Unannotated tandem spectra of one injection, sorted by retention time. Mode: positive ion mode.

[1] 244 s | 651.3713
229.158 27
264.127 60
282.137 38
311.179 47
339.173 37
341.189 64
359.200 100
369.184 46
377.210 38
387.195 66
405.205 24
452.257 29
482.268 32
500.279 32

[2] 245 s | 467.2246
86.100 6
110.076 46
111.079 5
120.085 8
156.082 100
157.085 7
159.098 6
187.147 8
215.142 5
244.100 5
350.216 5
452.197 11
465.208 6
465.244 7

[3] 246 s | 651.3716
229.159 28
264.127 69
282.137 43
311.179 53
339.174 39
341.190 69
359.200 100
369.185 44
377.210 36
387.195 67
405.204 26
452.257 28
482.269 32
500.278 27

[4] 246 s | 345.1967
215.131 1
273.171 100
274.175 11
275.175 1
329.213 1
345.192 88

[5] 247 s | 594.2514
126.027 16
208.069 24
227.147 14
253.163 10
317.230 12
335.240 77
336.244 21
352.162 7
353.251 21
460.255 65
461.259 18
478.265 100
479.269 32
480.267 7

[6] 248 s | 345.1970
215.130 2
273.171 100
274.174 11
275.175 2

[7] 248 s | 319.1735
106.070 8
107.078 3
124.081 5
134.065 20
135.072 8
136.080 4
148.081 100
149.086 13
166.091 68
167.095 5
176.075 17
194.086 73
195.089 6
259.148 6

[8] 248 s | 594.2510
126.027 20
208.069 28
227.147 15
253.163 9
268.148 10
281.008 12
317.230 12
335.240 77
336.244 22
353.251 21
460.254 60
461.257 20
478.265 100
479.267 30

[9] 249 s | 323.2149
103.079 25
119.090 8
131.075 100
133.106 10
136.079 10
138.096 8
145.105 8
148.081 12
149.084 12
150.088 12
164.077 14
194.084 8
196.093 8
258.118 11

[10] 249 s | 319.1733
106.070 6
124.080 4
132.086 4
134.065 17
135.072 9
136.079 5
148.081 100
149.086 12
166.091 65
167.095 8
176.075 17
194.086 71
195.089 6
259.148 7

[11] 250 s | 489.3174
86.102 29
87.106 2
116.076 25
120.086 52
121.089 5
199.184 2
229.159 18
230.163 3
233.169 100
234.172 21
261.163 47
262.167 9
374.246 2
487.353 2

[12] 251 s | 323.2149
91.061 8
103.081 44
105.075 9
117.096 7
119.091 7
121.072 7
131.075 100
132.081 7
133.105 7
145.107 9
147.122 12
149.101 7
166.091 12
175.115 8

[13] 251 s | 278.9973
176.009 4
177.016 22
181.977 54
182.979 4
183.974 4
189.016 100
190.019 11
191.012 4
193.977 14
232.988 58
233.990 6
235.003 53
236.008 4
260.982 23

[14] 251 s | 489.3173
86.102 25
116.076 24
120.086 50
121.088 4
168.072 2
199.183 3
229.159 20
230.162 4
233.169 100
234.171 18
261.164 46
262.167 7
345.146 4
374.246 2

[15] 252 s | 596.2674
126.027 17
199.152 7
208.068 14
209.137 6
213.168 6
227.147 14
227.183 6
319.245 16
337.256 51
338.259 15
462.270 100
463.273 33
464.270 8
480.279 7

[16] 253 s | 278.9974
176.008 4
177.016 21
181.977 49
182.978 5
183.974 3
189.016 100
190.019 11
191.012 4
193.977 16
232.987 55
233.991 6
235.003 49
236.008 5
260.983 19

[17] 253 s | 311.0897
92.055 19
108.049 36
125.064 3
127.055 3
141.058 4
154.066 10
155.073 8
156.016 43
156.082 100
157.084 6
173.063 7
218.027 8
230.083 4
245.107 12

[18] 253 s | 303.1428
124.081 14
146.065 20
148.081 26
180.107 24
215.085 11
228.093 11
229.137 54
240.098 11
241.103 11
243.117 19
255.116 26
257.132 100
258.135 14
285.126 18

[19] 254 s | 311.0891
92.055 23
108.050 39
110.066 3
141.058 4
154.066 11
155.073 7
156.016 40
156.082 100
157.084 6
173.064 6
218.027 8
230.084 5
245.107 11
249.991 3

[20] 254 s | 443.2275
117.039 4
137.065 5
145.033 36
146.037 3
149.064 5
177.059 100
178.063 12
179.074 2
250.148 16
251.152 3
267.175 23
268.177 4
293.151 1

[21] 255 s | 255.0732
91.060 4
119.055 3
137.028 15
145.034 3
152.068 3
153.075 6
171.085 4
181.068 10
199.080 30
200.082 4
227.073 15
228.080 2
237.059 7
255.069 100

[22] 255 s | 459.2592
86.102 37
103.128 7
120.086 11
126.027 14
137.064 72
157.109 6
179.075 16
213.168 8
227.149 9
264.163 41
265.165 9
281.190 100
282.194 20
337.261 9

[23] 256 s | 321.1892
108.086 63
126.096 33
134.065 22
136.081 91
148.080 100
150.096 78
164.075 31
166.055 18
166.091 46
168.107 55
176.076 18
178.091 37
194.086 57
196.101 25

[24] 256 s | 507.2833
85.035 10
119.091 8
120.086 17
126.027 31
144.107 10
175.152 12
185.136 9
203.147 15
221.158 32
381.278 9
382.262 66
383.265 16
435.259 15
507.276 100

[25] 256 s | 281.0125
110.075 5
177.016 36
178.019 4
181.976 23
189.016 51
190.023 7
193.978 17
232.988 26
235.004 100
236.006 13
236.999 7
260.982 12
278.994 39
281.009 14

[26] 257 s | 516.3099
126.027 100
147.122 12
159.122 22
161.137 23
199.152 14
208.067 22
213.168 12
319.246 22
337.256 66
338.259 20
355.266 25
462.269 61
463.273 20
480.280 22

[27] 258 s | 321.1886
83.092 17
108.086 78
126.096 32
134.064 15
136.081 78
148.080 70
150.097 100
151.081 21
164.075 17
166.090 55
168.106 56
176.076 14
178.091 31
194.085 43

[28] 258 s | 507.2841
116.075 16
120.087 29
126.026 16
137.100 9
185.136 9
203.145 12
213.163 24
214.165 17
221.158 30
241.159 11
382.261 53
383.264 14
435.260 17
507.277 100

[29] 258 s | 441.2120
117.037 5
133.106 2
137.063 4
145.033 35
146.037 3
149.065 2
151.115 2
177.059 100
178.063 8
248.131 2
250.147 2
265.159 11
266.163 2
267.173 4

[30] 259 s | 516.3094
126.027 100
147.121 13
159.121 23
161.137 28
173.137 11
199.152 13
208.068 21
319.246 22
337.256 72
338.259 18
355.266 25
462.269 67
463.274 24
480.280 30

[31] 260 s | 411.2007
117.039 4
119.053 3
145.033 35
146.037 3
147.049 42
148.053 2
149.066 4
177.059 100
178.062 9
218.121 3
235.149 8
248.132 3
265.159 6
409.225 2

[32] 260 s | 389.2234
121.106 9
124.084 8
137.064 12
147.121 11
151.116 7
161.102 7
179.079 7
242.036 10
260.041 8
285.117 12
317.198 60
318.205 9
331.208 12
389.219 100

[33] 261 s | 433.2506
120.087 2
130.070 4
144.087 3
147.050 3
159.096 7
170.065 4
181.057 2
187.092 4
247.088 3
255.153 3
361.222 100
362.226 16
363.231 2
433.245 87

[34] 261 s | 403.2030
67.062 3
120.085 9
121.106 4
130.072 3
131.091 3
156.084 3
161.067 3
273.144 3
273.172 15
331.177 100
332.182 20
333.180 3
345.194 10
403.197 96

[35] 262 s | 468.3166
86.103 10
110.077 54
120.086 5
156.082 100
157.083 6
157.138 5
180.107 8
199.185 6
217.136 5
244.170 5
422.303 17
423.300 5
466.295 6
468.310 78

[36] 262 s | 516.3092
126.027 100
147.122 11
159.121 21
161.137 17
199.153 11
208.068 15
213.168 9
319.245 16
337.256 47
338.259 13
355.266 24
462.269 36
463.272 12
480.280 22

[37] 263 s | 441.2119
117.038 4
145.033 33
146.036 3
149.064 4
177.059 100
178.062 12
179.065 1
248.131 2
265.159 9
266.161 2

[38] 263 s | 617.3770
148.008 21
197.132 22
214.159 73
224.142 17
242.153 65
263.143 100
264.146 14
355.236 40
373.179 61
395.258 16
464.221 21
484.252 21
502.260 22
520.272 30

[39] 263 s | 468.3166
86.102 10
110.076 52
111.083 5
156.082 100
157.085 8
157.138 4
159.096 6
180.105 5
199.184 8
227.179 4
245.193 4
422.307 11
423.310 4
466.291 5

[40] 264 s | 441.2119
117.039 5
145.033 36
146.036 3
149.065 4
177.059 100
178.062 13
179.065 1
248.132 2
265.158 8
266.162 1

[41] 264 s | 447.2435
70.073 14
86.104 12
110.077 65
116.076 16
120.086 28
159.097 22
263.143 45
264.146 12
296.152 64
324.149 52
325.151 16
375.202 100
376.210 19
421.202 12

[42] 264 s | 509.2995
85.034 23
126.027 42
144.107 14
177.168 10
195.179 11
259.194 32
260.199 7
297.209 16
325.205 8
330.176 19
348.188 10
383.293 18
384.278 100
385.281 28

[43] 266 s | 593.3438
337.256 2
343.169 100
344.175 70
345.179 14
346.183 2
462.270 4
466.237 6
467.243 6
468.252 15
469.259 12
470.262 3
591.320 13
593.336 25

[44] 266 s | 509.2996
85.034 25
126.026 52
144.107 14
177.170 14
195.179 11
241.184 7
259.193 27
297.208 16
325.203 11
330.176 16
348.187 9
383.295 15
384.279 100
385.281 33

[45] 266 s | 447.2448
70.071 26
110.076 84
120.085 15
159.097 33
251.133 16
263.143 60
296.155 79
297.158 31
324.150 72
325.158 17
369.068 14
375.200 100
376.209 13
387.081 19

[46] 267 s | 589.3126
343.169 100
344.175 40
345.177 3
466.237 7
467.243 7
468.251 8
469.259 4

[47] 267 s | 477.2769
110.076 4
119.091 4
126.027 9
135.120 3
156.081 4
208.070 6
241.197 3
319.243 3
337.251 5
351.185 7
369.205 4
405.248 100
406.252 21
462.267 6

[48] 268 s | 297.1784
96.087 18
107.055 27
110.066 26
124.080 85
125.088 37
136.079 26
164.074 40
180.104 20
211.125 54
212.132 14
225.141 28
270.138 28
283.148 22
285.162 100

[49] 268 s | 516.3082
126.027 100
161.137 20
208.067 23
319.245 22
335.239 28
337.256 52
338.261 17
345.148 17
353.249 35
355.266 21
462.270 56
463.271 19
478.263 21
480.278 17

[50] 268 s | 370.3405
81.077 40
86.103 36
95.090 31
107.092 32
119.090 39
121.070 27
123.122 32
135.120 34
147.125 27
185.137 32
200.205 38
216.200 100
217.203 29
241.044 26

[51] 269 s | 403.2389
180.108 1
246.118 1
273.168 2
331.212 100
332.216 17
333.221 3

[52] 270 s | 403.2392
273.170 2
331.212 100
332.216 19
333.219 2
403.233 76

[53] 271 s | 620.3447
206.122 100
207.126 16
277.195 80
278.200 15
373.179 14
454.273 79
455.270 28
466.236 50
467.242 26
468.251 16
472.283 67
473.287 19
591.320 19
620.336 29

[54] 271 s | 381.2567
103.080 37
107.090 6
117.096 6
119.092 10
121.107 10
124.081 7
131.075 100
143.090 8
159.089 10
185.099 7
185.136 9
213.131 16
231.141 22
381.254 7

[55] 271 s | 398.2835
72.087 6
86.102 4
103.080 11
117.098 4
131.076 55
132.078 7
159.124 5
172.127 5
263.082 6
273.166 5
273.194 4
331.213 100
344.266 8
396.245 8

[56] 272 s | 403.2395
273.171 2
331.213 100
332.216 17
333.218 2

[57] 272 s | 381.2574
103.081 20
121.106 5
131.075 100
132.079 6
157.108 5
185.102 5
185.136 8
231.142 9
259.115 7
287.107 11
288.111 4
315.101 6
316.107 5
347.129 15

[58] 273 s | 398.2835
72.088 3
103.080 19
117.098 3
131.076 58
132.082 7
136.082 3
137.065 4
145.105 4
331.212 100
344.261 4
362.284 4
364.289 4
382.293 4
396.252 5

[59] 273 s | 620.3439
206.123 28
250.112 31
277.196 25
363.196 17
373.179 98
454.272 22
464.221 38
465.228 41
466.236 100
467.242 32
468.248 16
472.283 29
589.306 27
591.321 29

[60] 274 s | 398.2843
59.057 5
85.036 5
95.087 4
103.081 19
105.075 3
107.091 5
121.107 3
131.075 53
132.079 3
143.089 3
329.200 3
331.212 100
364.290 4
381.316 4

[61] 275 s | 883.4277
250.148 8
315.137 13
323.095 68
324.098 14
422.162 12
439.189 48
440.192 13
493.200 10
589.257 18
590.260 8
617.251 100
618.254 41
619.257 9
883.415 10

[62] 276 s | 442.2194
137.065 100
138.067 11
145.034 12
177.060 26
201.060 15
250.148 42
251.150 10
256.065 12
267.174 19
291.069 9
323.094 47
324.095 10
422.157 15
439.184 11

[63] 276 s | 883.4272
298.112 9
315.137 22
323.095 71
324.098 11
422.162 19
439.189 59
440.191 19
493.198 15
589.258 20
615.235 9
617.252 100
618.253 46
619.255 10
883.414 12

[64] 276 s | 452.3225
110.077 93
133.033 20
137.065 64
145.106 25
156.081 100
177.060 23
253.198 30
271.211 31
395.299 19
397.316 20
406.309 71
407.313 19
408.321 19
450.292 42

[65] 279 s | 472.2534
180.108 8
269.131 10
287.143 32
288.147 7
302.141 7
329.153 10
330.136 9
345.147 100
346.149 17
347.164 45
348.165 9
351.184 6
412.225 17
472.247 39

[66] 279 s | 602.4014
86.103 11
120.086 8
199.185 22
200.096 9
227.106 12
227.180 28
228.092 7
263.143 100
264.145 13
295.168 7
313.179 66
314.184 13
341.173 19
376.226 9

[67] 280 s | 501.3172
98.102 35
116.075 21
126.026 15
132.084 17
134.101 19
217.174 54
218.177 14
227.146 10
229.160 14
245.169 100
246.171 22
273.162 45
274.168 12
462.266 11

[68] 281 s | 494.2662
126.028 20
155.093 7
208.069 13
209.136 36
227.147 10
284.243 7
333.225 20
351.235 13
419.263 88
420.266 23
462.271 8
476.247 14
491.284 100
492.287 45

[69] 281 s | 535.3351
89.066 60
126.026 47
133.090 50
148.008 67
177.118 29
249.189 31
410.294 100
411.296 34
451.320 29
462.271 62
463.275 25
484.249 30
533.297 35
533.345 27

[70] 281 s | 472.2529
84.086 8
131.074 20
133.106 9
147.121 10
149.100 10
180.106 12
243.213 9
269.132 9
287.142 17
345.149 100
346.151 23
347.164 27
348.168 12
351.187 17

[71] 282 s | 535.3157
126.027 41
144.107 14
148.009 22
231.178 9
249.189 41
337.256 12
409.310 17
410.293 100
411.297 27
413.270 8
462.269 29
484.250 12
502.259 10
520.270 8

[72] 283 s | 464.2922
126.027 57
145.106 19
159.121 23
161.137 17
201.169 30
208.068 23
215.183 22
331.214 26
337.255 25
389.216 100
390.221 29
461.239 100
462.250 49
464.287 26

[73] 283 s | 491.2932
149.101 11
209.136 9
245.159 8
258.192 7
287.171 8
304.193 7
351.189 5
367.132 38
368.137 20
369.199 7
419.264 100
420.266 26
430.302 7
433.282 6

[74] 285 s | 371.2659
93.075 19
105.075 20
107.090 25
123.122 18
131.089 21
133.106 31
135.121 19
145.106 29
147.123 22
157.105 28
159.121 48
173.137 22
353.250 62
371.261 100

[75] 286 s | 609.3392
124.080 6
133.091 5
180.106 100
181.110 11
182.085 6
287.141 4
301.158 5
303.173 57
304.176 11
317.153 4
358.188 6
482.231 4
484.246 5
607.277 6

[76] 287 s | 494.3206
136.080 17
161.065 17
174.094 16
186.153 23
245.156 37
258.189 36
287.167 54
304.196 18
312.200 100
313.187 38
330.210 60
331.214 18
376.215 30
491.285 18

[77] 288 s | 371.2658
119.090 29
133.097 41
135.122 44
145.106 42
147.121 31
157.104 42
159.123 57
185.134 35
197.136 28
211.153 30
216.201 74
259.173 36
353.250 48
371.261 100

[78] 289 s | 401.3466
72.088 19
95.092 19
109.107 26
121.106 20
228.164 20
267.235 27
348.293 63
349.297 18
365.318 32
366.304 100
367.307 31
383.330 86
384.316 38
401.342 90

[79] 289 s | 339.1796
85.035 3
109.107 2
117.075 3
122.042 2
133.106 2
135.123 2
137.065 25
138.065 2
143.079 3
144.086 100
145.090 14
149.135 2
279.170 2
339.184 3

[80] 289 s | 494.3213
136.081 19
161.066 14
245.158 24
258.187 15
287.168 38
304.195 17
312.199 100
313.187 36
330.210 60
331.211 19
367.131 19
368.140 17
376.216 22
412.291 15

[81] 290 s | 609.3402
124.080 6
164.075 4
180.107 100
181.110 10
182.086 7
287.141 4
301.159 3
303.174 36
304.177 7
305.186 2
317.154 5
361.180 2
484.247 16
485.251 5

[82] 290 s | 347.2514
81.076 18
93.076 17
95.091 20
109.106 24
121.106 27
133.106 20
139.117 15
145.106 15
147.122 27
257.194 17
265.219 19
275.204 55
293.215 100
294.219 20

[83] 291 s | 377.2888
79.060 29
93.075 34
107.089 33
121.106 52
159.086 29
163.081 28
173.100 30
201.095 34
216.106 41
243.178 40
271.171 40
342.246 100
357.273 37
359.273 97

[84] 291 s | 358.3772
95.091 2
107.091 2
121.105 1
131.091 1
159.122 2
184.211 3
185.134 1
200.205 10
201.209 1
202.221 9
203.225 1
356.274 3
356.355 100

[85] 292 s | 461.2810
331.213 1
389.253 100
390.256 23
391.260 4

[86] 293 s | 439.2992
85.034 26
103.080 26
123.049 62
124.052 6
131.075 100
132.078 10
137.064 12
144.108 9
231.115 9
249.187 10
277.184 46
278.187 8
379.216 11
382.320 8

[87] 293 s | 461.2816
331.213 2
389.253 100
390.257 23
391.260 3

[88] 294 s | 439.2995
85.035 7
85.072 5
103.080 33
117.097 6
123.049 10
131.075 100
132.078 8
135.121 5
137.064 28
249.191 5
277.185 9
308.071 14
351.086 6
382.325 5

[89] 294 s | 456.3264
103.081 8
110.076 2
117.095 2
131.075 34
132.079 3
156.080 1
175.138 1
331.210 3
333.178 2
351.187 3
369.197 2
389.254 100
408.327 1
454.329 3

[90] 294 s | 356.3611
93.077 16
95.091 17
105.075 25
121.107 14
131.089 16
133.106 29
145.105 27
157.106 15
159.123 19
184.209 22
200.205 100
202.221 59
213.168 14
354.340 15

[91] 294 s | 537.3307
85.034 22
126.026 39
138.096 29
144.106 21
231.116 16
251.178 61
279.174 30
283.169 14
325.242 18
355.260 14
411.328 14
412.310 100
413.313 28
535.307 22

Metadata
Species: Mus musculus
Instrument: impact
This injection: treatment: uninfected control; latitude and longitude as deposited: 32.84 N, 117.26 W; extract: 50% methanol; time: day 14 post-infection; method: LC-MS C18 positive ESI, maXis Impact; material: feces; infection phase: post; health: healthy
Tags: Chagas, fecal, Trypanosoma cruzi
MassIVE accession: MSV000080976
